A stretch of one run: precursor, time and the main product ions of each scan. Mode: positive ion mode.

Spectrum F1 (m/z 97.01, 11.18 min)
Large: 78.997 | Medium: 97.008

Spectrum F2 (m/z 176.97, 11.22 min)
Large: 120.024 | Medium: 153.947	158.951 | Small: 121.101	149.023	149.039	158.961	158.974	159.081	159.117	162.952	176.972

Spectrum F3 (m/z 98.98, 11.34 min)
Large: 80.993 | Small: 71.049	72.935	74.953	79.069	81.045	87.962	96.976

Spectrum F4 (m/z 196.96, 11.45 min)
Large: 120.024 | Medium: 98.984	170.914 | Small: 168.919	170.932	178.910	180.910	180.928

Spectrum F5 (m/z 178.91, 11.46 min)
Large: 178.912 | Medium: 120.024 | Small: 119.086	137.082	160.945	161.059	161.096	169.906

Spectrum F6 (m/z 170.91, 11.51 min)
Large: 120.024 | Medium: 152.903

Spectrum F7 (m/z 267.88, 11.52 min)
Large: 120.024 | Medium: 250.968 | Small: 187.934	188.942	223.953	250.006	250.881	251.968	264.869

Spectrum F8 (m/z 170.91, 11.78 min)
Large: 120.024 | Medium: 152.903 | Small: 143.028

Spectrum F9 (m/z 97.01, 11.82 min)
Large: 78.997 | Medium: 97.008

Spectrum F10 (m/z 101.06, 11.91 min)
Large: 55.054	83.049 | Small: 59.049	60.044

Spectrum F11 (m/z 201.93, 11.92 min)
Large: 201.927 | Medium: 108.044	192.922 | Small: 120.024	184.076	191.924

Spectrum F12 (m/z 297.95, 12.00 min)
Large: 235.953 | Medium: 207.958	253.964	279.943	297.954 | Small: 120.024

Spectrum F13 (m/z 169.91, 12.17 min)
Large: 120.024 | Medium: 151.896	169.906 | Small: 140.953	158.963

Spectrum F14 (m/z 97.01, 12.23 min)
Large: 78.997 | Medium: 97.008

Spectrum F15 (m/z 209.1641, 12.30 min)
Large: 100.112	127.087	139.087 | Medium: 110.060	120.024	167.911	192.138 | Small: 82.065	83.085	96.081	185.922	190.933	209.165

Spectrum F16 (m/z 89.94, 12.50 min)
Large: 77.999	82.996	87.004 | Medium: 57.068	61.963	62.995	66.893	80.971	88.004

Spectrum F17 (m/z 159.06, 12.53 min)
Large: 96.961	140.953 | Medium: 114.972	124.967	128.951 | Small: 120.024

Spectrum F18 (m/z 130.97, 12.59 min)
Large: 112.956	120.024	130.967

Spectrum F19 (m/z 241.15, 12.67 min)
Large: 223.144 | Medium: 114.091	120.024	220.919	224.128	238.930 | Small: 143.118	171.150	205.134

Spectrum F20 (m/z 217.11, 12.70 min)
Large: 155.070 | Medium: 120.024	173.081	199.018	199.097 | Small: 111.044

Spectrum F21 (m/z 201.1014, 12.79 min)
Large: 108.044 | Medium: 120.024	156.995	184.076	191.925 | Small: 159.117	159.946

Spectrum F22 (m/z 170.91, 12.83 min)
Large: 120.024	152.904 | Small: 143.029	151.896	161.039

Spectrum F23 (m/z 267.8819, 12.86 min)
Large: 120.024 | Medium: 250.968 | Small: 223.953	225.160	225.943	250.006	250.880	251.966	255.865	264.869

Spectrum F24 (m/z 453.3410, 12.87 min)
Large: 435.333 | Medium: 120.024 | Small: 209.165	336.228	392.822	434.771	435.726	435.801

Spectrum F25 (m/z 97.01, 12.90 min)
Large: 78.997 | Medium: 97.008

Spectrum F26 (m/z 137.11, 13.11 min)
Large: 120.024 | Medium: 109.065	118.935 | Small: 81.070	93.070	95.086

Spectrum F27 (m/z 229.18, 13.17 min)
Large: 120.024	211.172 | Medium: 209.165 | Small: 100.112

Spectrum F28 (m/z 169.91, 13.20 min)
Large: 120.024 | Medium: 151.896	169.906 | Small: 140.953	158.964

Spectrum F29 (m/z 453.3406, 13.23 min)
Large: 120.024	436.337 | Medium: 209.163	392.820	435.725	435.799	436.763 | Small: 121.940	130.098	147.947	233.856	320.965	355.874	356.124	381.827	392.397	419.948	426.856	436.808

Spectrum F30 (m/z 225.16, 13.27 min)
Large: 98.096	207.149 | Medium: 143.118	196.133	208.133 | Small: 105.033	120.024	147.044	178.123	198.149

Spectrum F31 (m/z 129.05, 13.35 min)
Large: 96.961	120.024 | Medium: 111.081	124.967 | Small: 83.086	110.960	111.045	114.971

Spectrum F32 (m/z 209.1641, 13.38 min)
Large: 100.112	127.087	139.087 | Medium: 110.060	209.165 | Small: 82.065	83.086	84.081	96.081	192.139

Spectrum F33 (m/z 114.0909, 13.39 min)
Large: 79.054	96.081 | Medium: 69.070	81.090	86.060	87.055	97.065	97.128	105.019 | Small: 73.996	96.912

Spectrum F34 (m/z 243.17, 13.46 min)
Large: 225.160	226.144 | Medium: 100.112	120.024	207.149 | Small: 117.139	127.123	197.165	208.133

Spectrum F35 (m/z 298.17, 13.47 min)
Large: 235.953 | Medium: 120.024	196.157	207.958	214.168	223.144	224.152	241.155	242.162	252.092	253.156	253.964	279.943	280.087	280.886 | Small: 96.081	200.024	225.160	226.144	280.165

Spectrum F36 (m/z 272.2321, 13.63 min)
Large: 120.024	228.123	255.134 | Medium: 100.076	184.097	191.948	193.930	200.092	214.108	224.996	229.943	234.002	250.881	256.118	256.846	263.982	264.980 | Small: 96.081	170.081	182.082	201.123	203.139	210.113	225.160	233.004	238.107	255.170	259.894

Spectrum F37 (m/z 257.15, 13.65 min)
Large: 212.128	239.139 | Medium: 120.024	128.071	182.118	184.097	194.118	211.144	238.917	240.123 | Small: 209.165	210.933	228.943	229.155

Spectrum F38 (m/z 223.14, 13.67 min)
Large: 96.081	205.134 | Medium: 120.024 | Small: 98.060	110.060	154.086	195.149	206.118	207.032

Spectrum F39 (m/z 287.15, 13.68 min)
Large: 269.144 | Medium: 177.068 | Small: 120.024	224.834	224.966	242.139

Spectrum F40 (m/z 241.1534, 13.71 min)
Large: 223.144 | Medium: 114.091	143.118	224.128 | Small: 100.112	171.149	197.165	205.134

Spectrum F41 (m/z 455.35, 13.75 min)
Large: 120.024	437.313	437.722 | Medium: 356.895	437.886	438.032 | Small: 127.877	132.094	141.126	144.907	147.900	164.916	166.106	222.124	276.735	364.362	373.367	379.975	396.755	408.241	411.464

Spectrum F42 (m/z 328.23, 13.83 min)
Large: 283.175 | Medium: 283.110	284.114	309.839 | Small: 120.024

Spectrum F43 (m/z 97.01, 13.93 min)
Large: 78.997 | Medium: 97.008

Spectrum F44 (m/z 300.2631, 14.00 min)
Large: 120.024	225.160	227.175 | Medium: 255.171	258.181	280.086	281.956	282.099	282.182	282.873	282.887 | Small: 237.958	239.154	240.171	240.926	252.092	255.133	281.999

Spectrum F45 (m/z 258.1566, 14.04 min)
Large: 120.024	227.948	240.143 | Medium: 179.953	183.922	209.165	213.132	237.892	241.126	241.155	246.895 | Small: 100.112	160.989	169.146	185.100	195.120	199.917	210.169	212.147	214.941	224.128	225.160	225.880	227.175	230.158	240.171	240.877	248.875

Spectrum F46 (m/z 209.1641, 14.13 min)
Large: 84.081	209.165 | Medium: 98.097	120.024	126.092	166.159	192.139 | Small: 67.054	83.086	100.112	164.143	181.170

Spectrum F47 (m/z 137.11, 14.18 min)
Large: 120.024 | Medium: 109.065	118.935 | Small: 93.070	95.086	109.101	110.071

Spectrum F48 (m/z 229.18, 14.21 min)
Large: 120.024	211.172 | Medium: 209.165 | Small: 100.112

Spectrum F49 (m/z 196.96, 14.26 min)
Large: 120.024 | Medium: 98.096	180.138 | Small: 170.933

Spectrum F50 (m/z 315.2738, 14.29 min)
Large: 297.139 | Medium: 120.024	227.175	241.003	252.828	270.839 | Small: 288.849

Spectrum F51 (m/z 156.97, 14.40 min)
Large: 120.024	138.964 | Medium: 110.071	140.143 | Small: 94.966

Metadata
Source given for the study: environmental samples
Mass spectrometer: LTQ Orbitrap Velos Pro
Sample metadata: treatment: DBNPA biocide; material: stream water; microcosm type: biotic; setting: Laurel stream; health: hydraulic fracturing impacted; time: day 0
Data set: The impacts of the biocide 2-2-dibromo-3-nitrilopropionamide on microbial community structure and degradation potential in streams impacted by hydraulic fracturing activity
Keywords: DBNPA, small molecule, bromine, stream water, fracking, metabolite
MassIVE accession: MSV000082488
